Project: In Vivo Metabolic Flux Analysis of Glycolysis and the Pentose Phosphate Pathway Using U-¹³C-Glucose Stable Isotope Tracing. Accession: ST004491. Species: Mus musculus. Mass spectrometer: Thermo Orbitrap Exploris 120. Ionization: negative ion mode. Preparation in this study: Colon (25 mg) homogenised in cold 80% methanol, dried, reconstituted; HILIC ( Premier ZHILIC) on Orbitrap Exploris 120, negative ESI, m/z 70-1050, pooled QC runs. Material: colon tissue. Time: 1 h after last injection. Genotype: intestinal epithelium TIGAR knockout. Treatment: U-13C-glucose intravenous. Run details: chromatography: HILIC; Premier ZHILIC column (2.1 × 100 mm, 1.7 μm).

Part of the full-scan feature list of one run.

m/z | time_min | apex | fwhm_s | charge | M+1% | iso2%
936.1471 | 5.18 | 3.0e6 | 2 | 1 | 40 | 16
273.0380 | 5.19 | 7.2e8 | 3 | 1 | 8 | 2
547.0834 | 5.20 | 7.7e7 | 2 | 1 | 16 | 5
191.0197 | 5.20 | 7.1e6 | 1 | 1 | 17 | 11
202.0788 | 5.20 | 5.6e6 | 3 | 1 | 14 | -
133.0336 | 5.20 | 4.7e6 | 1 | - | - | -
203.0866 | 5.20 | 3.5e6 | 3 | - | - | -
843.1107 | 5.20 | 4.2e6 | 2 | 1 | 21 | 6
372.9632 | 5.21 | 5.2e7 | 2 | 1 | 10 | 3
569.0653 | 5.21 | 6.5e6 | 2 | 1 | 16 | 6
111.0088 | 5.21 | 2.9e6 | 8 | - | - | -
585.0393 | 5.21 | 2.9e6 | 3 | 1 | 20 | 11
115.0037 | 5.21 | 2.9e6 | 2 | - | - | -
370.9688 | 5.21 | 2.4e6 | 2 | - | - | -
132.0303 | 5.21 | 3.2e7 | 2 | - | - | -
132.0303 | 5.23 | 3.4e7 | 2 | - | - | -
88.0404 | 5.23 | 8.9e6 | 3 | - | - | -
133.0336 | 5.23 | 6.8e6 | 3 | - | - | -
115.0037 | 5.23 | 3.5e6 | 3 | - | - | -
134.0370 | 5.23 | 2.7e6 | 4 | - | - | -
261.0728 | 5.23 | 2.9e6 | 2 | 1 | 11 | -
287.0497 | 5.24 | 2.5e6 | 3 | - | - | -
88.0404 | 5.24 | 7.6e6 | 2 | - | - | -
124.0074 | 5.27 | 3.1e6 | 2 | 1 | 2 | -
224.0235 | 5.28 | 4.7e6 | 2 | 1 | 22 | 8
194.9058 | 5.28 | 4.0e6 | 6 | - | - | -
323.0286 | 5.30 | 1.3e7 | 2 | 1 | 12 | 2
188.0564 | 5.30 | 2.5e6 | 2 | 1 | 15 | 8
259.0129 | 5.31 | 7.0e6 | 2 | 1 | 7 | 5
273.9661 | 5.34 | 2.7e6 | 2 | 1 | 6 | 4
174.0408 | 5.34 | 4.0e7 | 2 | 1 | 9 | 4
130.0510 | 5.34 | 4.6e6 | 2 | 1 | 9 | 3
114.0197 | 5.34 | 4.3e6 | 2 | 1 | 8 | 3
194.9058 | 5.36 | 3.8e6 | 2 | - | - | -
116.9286 | 5.36 | 2.9e6 | 8 | - | - | -
194.9058 | 5.38 | 4.1e6 | 2 | - | - | -
116.9286 | 5.38 | 2.8e6 | 3 | - | - | -
145.0143 | 5.40 | 3.1e6 | 2 | - | - | -
191.0197 | 5.41 | 5.1e6 | 2 | 1 | 13 | 7
171.0064 | 5.42 | 3.5e7 | 2 | 1 | 8 | 4
343.0200 | 5.42 | 1.4e7 | 2 | 1 | 18 | 11
78.9590 | 5.42 | 9.6e6 | 1 | - | - | -
174.0164 | 5.42 | 5.5e6 | 2 | - | - | -
346.0301 | 5.42 | 4.5e6 | 2 | 1 | 8 | -
348.9089 | 5.42 | 2.5e6 | 2 | 1 | 14 | 6
270.9317 | 5.42 | 2.8e7 | 2 | 1 | 6 | 3
78.9590 | 5.42 | 9.6e6 | 2 | - | - | -
196.8948 | 5.42 | 6.0e6 | 5 | - | - | -
558.0644 | 5.42 | 5.8e6 | 2 | 1 | 20 | 8
273.9418 | 5.42 | 4.4e6 | 2 | 1 | 12 | 4
366.9656 | 5.42 | 2.6e6 | 2 | 1 | 18 | 10
271.9318 | 5.42 | 2.5e6 | 2 | 1 | 12 | -
229.0119 | 5.43 | 2.8e6 | 2 | 1 | 7 | -
73.0295 | 5.43 | 1.0e7 | 1 | - | - | -
117.0194 | 5.44 | 1.9e7 | 2 | - | - | -
118.0227 | 5.44 | 3.7e6 | 2 | - | - | -
606.0742 | 5.44 | 1.1e8 | 2 | 1 | 42 | 30
609.0841 | 5.44 | 2.9e7 | 2 | 1 | 47 | 30
612.0941 | 5.44 | 1.4e7 | 2 | 1 | 22 | 11
73.0295 | 5.44 | 9.0e6 | 2 | - | - | -
117.0194 | 5.45 | 1.5e7 | 2 | - | - | -
124.0074 | 5.45 | 3.0e6 | 2 | - | - | -
382.5503 | 5.46 | 4.0e6 | 3 | 2 | 24 | -
152.0023 | 5.46 | 3.6e6 | 2 | 1 | 5 | 5
195.9921 | 5.46 | 3.2e6 | 2 | 1 | 5 | 5
347.0397 | 5.46 | 1.5e7 | 3 | 1 | 14 | 4
268.9160 | 5.46 | 8.9e6 | 3 | 1 | 8 | 6
168.9908 | 5.46 | 7.1e6 | 3 | 1 | 12 | 8
124.0074 | 5.46 | 3.6e6 | 2 | - | - | -
338.9887 | 5.46 | 2.7e6 | 2 | 1 | 24 | 17
172.0008 | 5.46 | 2.3e6 | 2 | - | - | -
96.9696 | 5.47 | 8.4e6 | 3 | - | - | -
766.1078 | 5.47 | 3.4e6 | 3 | 1 | 25 | 7
271.9261 | 5.47 | 3.0e6 | 3 | - | - | -
300.0490 | 5.48 | 3.1e6 | 2 | 1 | 29 | 18
135.0299 | 5.49 | 5.9e6 | 1 | - | - | -
116.9286 | 5.49 | 2.4e6 | 2 | - | - | -
147.0299 | 5.50 | 5.6e6 | 3 | 1 | 14 | 7
129.0194 | 5.50 | 4.4e6 | 3 | 1 | 13 | 7
333.0592 | 5.55 | 3.6e7 | 2 | 1 | 10 | 2
135.0299 | 5.56 | 7.5e6 | 4 | - | - | -
194.9058 | 5.57 | 4.5e6 | 7 | - | - | -
116.9286 | 5.57 | 2.9e6 | 3 | - | - | -
191.0197 | 5.58 | 7.1e6 | 4 | 1 | 17 | 7
111.0088 | 5.58 | 2.7e6 | 4 | 1 | 16 | 6
96.9696 | 5.58 | 2.5e6 | 1 | - | - | -
133.0143 | 5.58 | 2.3e6 | 4 | - | - | -
243.0275 | 5.59 | 7.9e6 | 4 | - | - | -
196.8949 | 5.59 | 2.0e7 | 3 | 1 | 0 | 2
535.0373 | 5.59 | 4.4e6 | 2 | 1 | 22 | 15
178.8843 | 5.59 | 3.4e6 | 2 | - | - | -
197.8950 | 5.59 | 2.2e6 | 2 | 1 | 15 | -
402.9949 | 5.61 | 3.2e6 | 2 | 1 | 10 | 3
487.1000 | 5.61 | 2.3e6 | 3 | 1 | 17 | -
96.9696 | 5.61 | 6.7e7 | 1 | 1 | 0 | 1
176.9359 | 5.61 | 4.3e7 | 1 | 1 | 0 | 2
194.9465 | 5.61 | 1.7e7 | 2 | 1 | 1 | 2
158.9254 | 5.61 | 7.4e6 | 1 | - | - | -
585.0769 | 5.61 | 5.3e6 | 2 | 1 | 17 | 5
292.9234 | 5.61 | 2.7e6 | 3 | - | - | -
229.0119 | 5.61 | 2.7e6 | 1 | 1 | 11 | 7
428.0267 | 5.61 | 2.4e6 | 4 | - | - | -
96.9696 | 5.62 | 6.7e7 | 1 | 1 | 0 | -
278.9497 | 5.62 | 2.7e6 | 3 | 1 | 3 | 4
414.8459 | 5.62 | 1.6e7 | 3 | 1 | 6 | 4
158.9254 | 5.62 | 7.5e6 | 1 | - | - | -
512.8228 | 5.62 | 3.1e6 | 3 | 1 | 6 | 4
96.9696 | 5.63 | 6.1e7 | 1 | - | - | -
78.9590 | 5.63 | 3.8e7 | 3 | 1 | 0 | 1
115.0037 | 5.63 | 8.9e6 | 1 | - | - | -
613.1399 | 5.64 | 4.7e6 | 2 | 1 | 46 | -
426.0221 | 5.64 | 4.4e7 | 2 | 1 | 12 | -
388.0650 | 5.64 | 3.7e6 | 2 | 1 | 35 | 26
560.1403 | 5.65 | 2.5e6 | 2 | 1 | 21 | 5
71.0139 | 5.65 | 2.4e6 | 2 | - | - | -
115.0037 | 5.66 | 1.3e7 | 3 | - | - | -
196.8949 | 5.66 | 1.1e7 | 2 | - | - | -
402.9949 | 5.66 | 7.5e6 | 2 | 1 | 11 | 3
78.9590 | 5.67 | 1.8e7 | 2 | - | - | -
210.0285 | 5.67 | 4.9e6 | 1 | - | - | -
71.0139 | 5.68 | 2.8e6 | 2 | - | - | -
565.0477 | 5.68 | 4.7e7 | 3 | 1 | 45 | -
133.0143 | 5.68 | 3.6e7 | 4 | - | - | -
78.9591 | 5.68 | 2.5e7 | 1 | - | - | -
567.0542 | 5.68 | 1.6e7 | 3 | - | - | -
568.0576 | 5.68 | 1.6e7 | 3 | 1 | 52 | -
571.0677 | 5.68 | 1.2e7 | 2 | 1 | 15 | 5
134.0176 | 5.68 | 7.0e6 | 9 | 1 | 6 | 15
135.0210 | 5.68 | 2.9e6 | 9 | - | - | -
116.0071 | 5.68 | 2.3e6 | 2 | 1 | 7 | -
115.0037 | 5.68 | 1.3e7 | 2 | - | - | -
241.0119 | 5.68 | 4.8e6 | 3 | 1 | 7 | -
176.9359 | 5.68 | 3.6e6 | 2 | - | - | -
78.9590 | 5.69 | 2.8e7 | 2 | - | - | -
96.9696 | 5.69 | 9.8e6 | 2 | - | - | -
210.0285 | 5.69 | 7.6e6 | 2 | 1 | 5 | 1
421.0643 | 5.69 | 7.0e6 | 2 | 1 | 11 | 2
632.1000 | 5.69 | 3.9e6 | 2 | 1 | 12 | 4
289.9949 | 5.69 | 3.0e6 | 2 | - | - | -
191.0197 | 5.70 | 3.7e6 | 2 | - | - | -
140.0118 | 5.71 | 3.9e6 | 1 | - | - | -
96.9696 | 5.72 | 7.8e6 | 3 | - | - | -
259.0224 | 5.72 | 4.0e6 | 2 | 1 | 25 | 16
78.9590 | 5.72 | 1.9e7 | 1 | - | - | -
191.0197 | 5.73 | 7.6e6 | 2 | - | - | -
140.0118 | 5.73 | 1.6e7 | 2 | 1 | 3 | 1
133.0143 | 5.74 | 2.7e7 | 6 | - | - | -
78.9590 | 5.74 | 1.6e7 | 2 | - | - | -
115.0037 | 5.76 | 1.0e7 | 4 | - | - | -
71.0139 | 5.76 | 5.1e6 | 3 | - | - | -
111.0088 | 5.76 | 3.3e6 | 8 | - | - | -
445.0531 | 5.77 | 2.0e7 | 2 | 1 | 12 | 3
96.9696 | 5.78 | 3.2e6 | 1 | - | - | -
259.0224 | 5.79 | 3.7e6 | 2 | 1 | 22 | 15
115.0038 | 5.80 | 6.2e6 | 2 | - | - | -
96.9696 | 5.80 | 3.2e6 | 2 | - | - | -
78.9591 | 5.80 | 2.7e6 | 2 | - | - | -
289.0331 | 5.81 | 2.2e6 | 2 | 1 | 24 | 20
135.0299 | 5.81 | 4.8e6 | 4 | 1 | 5 | -
196.8949 | 5.82 | 2.7e6 | 1 | - | - | -
402.9949 | 5.82 | 3.8e7 | 2 | 1 | 12 | 4
362.0507 | 5.84 | 1.3e7 | 2 | 1 | 15 | 4
111.0088 | 5.84 | 3.9e6 | 1 | - | - | -
115.0037 | 5.86 | 6.2e6 | 2 | - | - | -
111.0088 | 5.87 | 4.6e6 | 3 | - | - | -
85.0295 | 5.87 | 6.7e6 | 2 | - | - | -
173.0092 | 5.87 | 3.7e6 | 2 | - | - | -
133.0143 | 5.88 | 2.4e7 | 4 | - | - | -
168.0431 | 5.88 | 6.7e6 | 1 | - | - | -
78.9590 | 5.88 | 3.8e6 | 5 | - | - | -
129.0194 | 5.88 | 6.4e6 | 3 | - | - | -
115.0037 | 5.89 | 8.4e6 | 3 | - | - | -
242.0799 | 5.89 | 2.4e6 | 4 | 1 | 8 | 2
168.0431 | 5.90 | 7.5e6 | 2 | 1 | 5 | 1
115.0037 | 5.91 | 8.6e6 | 2 | - | - | -
133.0143 | 5.91 | 2.4e7 | 4 | - | - | -
111.0088 | 5.93 | 4.8e6 | 3 | - | - | -
259.0224 | 5.94 | 5.4e6 | 2 | - | - | -
96.9601 | 5.94 | 3.4e6 | 1 | - | - | -
111.0088 | 5.94 | 4.7e6 | 2 | - | - | -
96.9601 | 5.96 | 5.5e7 | 1 | 1 | 0 | 4
194.9275 | 5.96 | 1.3e7 | 2 | 1 | 0 | 9
96.9601 | 5.97 | 5.4e7 | 2 | 1 | 0 | 5
356.9898 | 5.98 | 5.5e6 | 2 | 1 | 23 | 16
111.0088 | 5.99 | 4.6e6 | 2 | - | - | -
191.0197 | 6.00 | 1.3e7 | 4 | 1 | 16 | -
96.9696 | 6.00 | 2.8e6 | 3 | - | - | -
165.0405 | 6.00 | 2.7e6 | 2 | 1 | 7 | -
184.9857 | 6.00 | 8.6e6 | 2 | 1 | 12 | 6
78.9590 | 6.00 | 7.7e6 | 2 | - | - | -
115.0037 | 6.00 | 4.7e6 | 3 | - | - | -
217.0030 | 6.00 | 3.8e6 | 4 | 1 | 8 | -
1012.9837 | 6.00 | 3.6e6 | 4 | 1 | 30 | 10
505.9883 | 6.01 | 3.9e8 | 3 | 1 | 12 | 4
426.0221 | 6.01 | 1.8e7 | 3 | 1 | 13 | 3
565.9552 | 6.01 | 7.2e6 | 2 | 1 | 15 | 4
516.9730 | 6.01 | 7.1e6 | 4 | 1 | 23 | -
263.4753 | 6.01 | 5.1e6 | 4 | - | - | -
511.0052 | 6.01 | 2.6e6 | 3 | 1 | 20 | 7
202.0788 | 6.01 | 2.5e6 | 3 | - | - | -
510.0019 | 6.01 | 2.5e6 | 3 | - | - | -
588.0750 | 6.01 | 2.7e6 | 2 | 1 | 38 | 24
187.9957 | 6.01 | 2.6e6 | 3 | - | - | -
517.4742 | 6.02 | 3.1e6 | 3 | 1 | 18 | -
392.9034 | 6.02 | 2.6e6 | 4 | - | - | -
587.9790 | 6.03 | 8.4e6 | 4 | 1 | 25 | -
134.0472 | 6.03 | 5.4e6 | 3 | 1 | 8 | -
527.9578 | 6.03 | 2.5e6 | 4 | 1 | 24 | 11
201.0255 | 6.04 | 2.3e6 | 4 | 1 | 14 | -
356.9898 | 6.07 | 3.9e6 | 2 | 1 | 7 | 4
259.0224 | 6.08 | 2.4e7 | 2 | 1 | 7 | 2
519.0521 | 6.08 | 8.0e6 | 2 | 1 | 15 | 5
358.9477 | 6.08 | 5.7e6 | 2 | 1 | 10 | 3
194.9058 | 6.08 | 2.7e6 | 2 | - | - | -
184.9856 | 6.09 | 3.9e6 | 1 | - | - | -
445.0154 | 6.09 | 2.5e6 | 2 | 1 | 14 | 9
191.0197 | 6.09 | 1.3e7 | 4 | 1 | 19 | -
184.9857 | 6.10 | 4.9e6 | 3 | 1 | 11 | 7
284.9109 | 6.10 | 2.7e6 | 3 | 1 | 8 | 6
96.9696 | 6.10 | 2.2e6 | 6 | - | - | -
194.9058 | 6.12 | 2.6e6 | 2 | - | - | -
111.0088 | 6.12 | 6.8e6 | 5 | 1 | 14 | -
317.0991 | 6.14 | 2.9e6 | 2 | 1 | 15 | 2
289.0678 | 6.15 | 2.3e6 | 2 | 1 | 12 | 2
271.0572 | 6.15 | 8.3e6 | 2 | 1 | 11 | 1
115.0037 | 6.16 | 3.0e6 | 5 | 1 | 16 | -
402.0109 | 6.17 | 4.4e6 | 3 | 1 | 9 | 3
192.0231 | 6.18 | 3.9e6 | 3 | - | - | -
133.0143 | 6.20 | 6.9e6 | 5 | - | - | -
112.0122 | 6.23 | 2.7e6 | 5 | - | - | -
742.0683 | 6.24 | 7.8e6 | 3 | 1 | 25 | 8
620.0201 | 6.24 | 3.1e6 | 3 | 1 | 17 | 6
395.0878 | 6.24 | 2.5e6 | 4 | 1 | 16 | 5
193.0264 | 6.25 | 3.4e6 | 6 | - | - | -
482.9612 | 6.28 | 5.5e7 | 3 | 1 | 12 | 5
564.9518 | 6.28 | 2.5e6 | 3 | 1 | 24 | -
402.9949 | 6.28 | 3.1e6 | 4 | 1 | 11 | 5
111.0089 | 6.29 | 1.2e7 | 1 | - | - | -
192.0231 | 6.31 | 7.6e6 | 9 | - | - | -
111.0088 | 6.31 | 1.4e7 | 4 | - | - | -
112.0122 | 6.31 | 2.6e6 | 2 | - | - | -
353.0044 | 6.32 | 1.8e7 | 3 | 1 | 9 | 2
707.0162 | 6.32 | 2.4e6 | 2 | 1 | 15 | 5
78.9590 | 6.32 | 7.2e6 | 2 | - | - | -
196.8948 | 6.32 | 4.0e6 | 2 | - | - | -
652.0464 | 6.32 | 3.1e6 | 4 | 1 | 19 | 6
193.0264 | 6.33 | 3.6e6 | 4 | - | - | -
196.8949 | 6.34 | 4.7e6 | 2 | - | - | -
166.9751 | 6.34 | 3.2e6 | 2 | 1 | 12 | 7
78.9590 | 6.36 | 9.6e6 | 3 | - | - | -
111.0088 | 6.37 | 1.3e7 | 5 | - | - | -
112.0122 | 6.37 | 2.5e6 | 2 | - | - | -
442.0171 | 6.37 | 6.6e6 | 4 | 1 | 13 | 5
192.0231 | 6.38 | 6.0e6 | 2 | - | - | -
133.0143 | 6.39 | 3.5e6 | 7 | - | - | -
667.0644 | 6.44 | 4.2e6 | 6 | 1 | 35 | 46
173.0092 | 6.45 | 2.3e6 | 4 | - | - | -
191.0197 | 6.46 | 3.7e7 | 21 | 1 | 20 | 10
111.0088 | 6.46 | 1.5e7 | 4 | - | - | -
611.1445 | 6.46 | 6.2e7 | 5 | 1 | 30 | 8
305.0688 | 6.46 | 1.4e7 | 4 | 2 | 28 | -
272.0888 | 6.46 | 2.8e6 | 4 | 1 | 15 | 3
112.0121 | 6.46 | 2.8e6 | 2 | - | - | -
304.0609 | 6.47 | 4.5e6 | 4 | - | - | -
579.0270 | 6.47 | 1.0e7 | 3 | 1 | 47 | -
582.0370 | 6.47 | 3.7e6 | 3 | 1 | 48 | -
585.0471 | 6.47 | 2.3e6 | 3 | 1 | 15 | 8
581.0336 | 6.48 | 3.7e6 | 3 | - | - | -
173.0092 | 6.48 | 2.6e6 | 3 | - | - | -
111.0088 | 6.50 | 1.1e7 | 2 | - | - | -
633.1269 | 6.50 | 2.5e6 | 8 | - | - | -
133.0143 | 6.52 | 3.7e6 | 4 | 1 | 18 | -
116.9286 | 6.55 | 2.6e6 | 2 | - | - | -
194.9058 | 6.56 | 4.1e6 | 3 | - | - | -
133.0143 | 6.57 | 3.2e6 | 4 | - | - | -
194.9058 | 6.57 | 4.3e6 | 1 | - | - | -
116.9286 | 6.57 | 2.8e6 | 3 | - | - | -
194.9058 | 6.61 | 4.6e6 | 2 | - | - | -
116.9286 | 6.61 | 2.9e6 | 2 | - | - | -
116.9286 | 6.64 | 3.0e6 | 2 | - | - | -
194.9058 | 6.65 | 4.9e6 | 3 | - | - | -
116.9286 | 6.65 | 3.1e6 | 2 | - | - | -
133.0143 | 6.68 | 2.3e6 | 3 | - | - | -
194.9058 | 6.69 | 4.9e6 | 3 | - | - | -
116.9286 | 6.71 | 3.0e6 | 4 | - | - | -
194.9058 | 6.73 | 4.9e6 | 2 | - | - | -
116.9286 | 6.73 | 2.9e6 | 1 | - | - | -
116.9286 | 6.74 | 2.9e6 | 1 | - | - | -
133.0143 | 6.74 | 2.4e6 | 2 | - | - | -
116.9286 | 6.76 | 2.5e6 | 1 | - | - | -
194.9058 | 6.77 | 4.7e6 | 2 | - | - | -
133.0143 | 6.78 | 2.7e6 | 2 | - | - | -
194.9058 | 6.78 | 5.0e6 | 2 | - | - | -
133.0143 | 6.80 | 2.6e6 | 5 | 1 | 19 | -
116.9286 | 6.80 | 2.5e6 | 3 | - | - | -
111.0088 | 6.80 | 2.3e6 | 4 | - | - | -
481.9773 | 6.80 | 3.5e6 | 5 | 1 | 11 | 4
194.9058 | 6.82 | 5.2e6 | 1 | - | - | -
116.9286 | 6.83 | 2.7e6 | 3 | - | - | -
194.9058 | 6.84 | 5.0e6 | 1 | - | - | -
116.9286 | 6.86 | 2.9e6 | 3 | - | - | -
116.9286 | 6.93 | 3.0e6 | 2 | - | - | -
194.9058 | 6.95 | 5.1e6 | 14 | - | - | -
116.9286 | 7.01 | 3.1e6 | 2 | - | - | -
116.9286 | 7.02 | 3.0e6 | 2 | - | - | -
116.9286 | 7.07 | 3.0e6 | 3 | - | - | -
116.9286 | 7.08 | 3.0e6 | 3 | - | - | -
194.9058 | 7.18 | 6.3e6 | 6 | 1 | 0 | -
116.9286 | 7.18 | 3.3e6 | 4 | - | - | -
191.0197 | 7.21 | 3.4e6 | 9 | 1 | 19 | 10
521.9835 | 7.23 | 4.0e6 | 11 | 1 | 14 | -
194.9058 | 7.24 | 6.9e6 | 17 | - | - | -
116.9286 | 7.24 | 3.2e6 | 3 | - | - | -
116.9286 | 7.29 | 3.1e6 | 3 | - | - | -
116.9286 | 7.30 | 3.3e6 | 1 | - | - | -
116.9286 | 7.35 | 3.0e6 | 1 | - | - | -
116.9286 | 7.37 | 3.1e6 | 2 | - | - | -
116.9286 | 7.42 | 3.1e6 | 2 | - | - | -
116.9286 | 7.44 | 3.0e6 | 4 | - | - | -
116.9286 | 7.48 | 3.1e6 | 4 | - | - | -
194.9059 | 7.49 | 3.9e6 | 6 | - | - | -
116.9286 | 7.53 | 2.9e6 | 2 | - | - | -
116.9286 | 7.56 | 2.9e6 | 1 | - | - | -
116.9286 | 7.58 | 2.9e6 | 1 | - | - | -
116.9286 | 7.59 | 2.9e6 | 5 | - | - | -
194.9058 | 7.60 | 3.6e6 | 1 | - | - | -
116.9286 | 7.61 | 2.8e6 | 1 | - | - | -
194.9059 | 7.62 | 3.6e6 | 14 | - | - | -
116.9286 | 7.73 | 2.8e6 | 2 | - | - | -
116.9286 | 7.81 | 2.8e6 | 5 | - | - | -
116.9286 | 7.85 | 2.6e6 | 1 | - | - | -
116.9286 | 7.89 | 2.7e6 | 2 | - | - | -
116.9286 | 7.91 | 2.5e6 | 1 | - | - | -
116.9286 | 8.02 | 2.7e6 | 3 | - | - | -
116.9286 | 8.07 | 2.7e6 | 2 | - | - | -
116.9286 | 8.13 | 2.5e6 | 1 | - | - | -
116.9286 | 8.22 | 2.5e6 | 1 | - | - | -
194.9059 | 8.22 | 2.3e6 | 29 | - | - | -
116.9286 | 8.26 | 2.5e6 | 2 | - | - | -
116.9286 | 8.28 | 2.5e6 | 3 | - | - | -
116.9286 | 8.32 | 2.5e6 | 2 | - | - | -
116.9286 | 8.34 | 2.3e6 | 1 | - | - | -
116.9286 | 8.38 | 2.3e6 | 1 | - | - | -
116.9286 | 8.42 | 2.4e6 | 2 | - | - | -
116.9286 | 8.44 | 2.4e6 | 2 | - | - | -
116.9286 | 8.47 | 2.4e6 | 2 | - | - | -
116.9286 | 8.55 | 2.5e6 | 5 | - | - | -
116.9286 | 8.56 | 2.4e6 | 2 | - | - | -
116.9286 | 8.59 | 2.3e6 | 2 | - | - | -
116.9286 | 8.70 | 2.3e6 | 1 | - | - | -
116.9286 | 8.74 | 2.4e6 | 2 | - | - | -
116.9286 | 8.75 | 2.3e6 | 2 | - | - | -
116.9286 | 8.80 | 2.4e6 | 5 | - | - | -
116.9286 | 8.97 | 2.3e6 | 6 | - | - | -
116.9286 | 9.03 | 2.3e6 | 2 | - | - | -
116.9286 | 9.21 | 2.3e6 | 6 | - | - | -
116.9286 | 9.25 | 2.2e6 | 2 | - | - | -
116.9286 | 9.31 | 2.2e6 | 2 | - | - | -
116.9286 | 9.35 | 2.2e6 | 1 | - | - | -
116.9286 | 9.39 | 2.2e6 | 3 | - | - | -
116.9286 | 9.45 | 2.2e6 | 4 | - | - | -
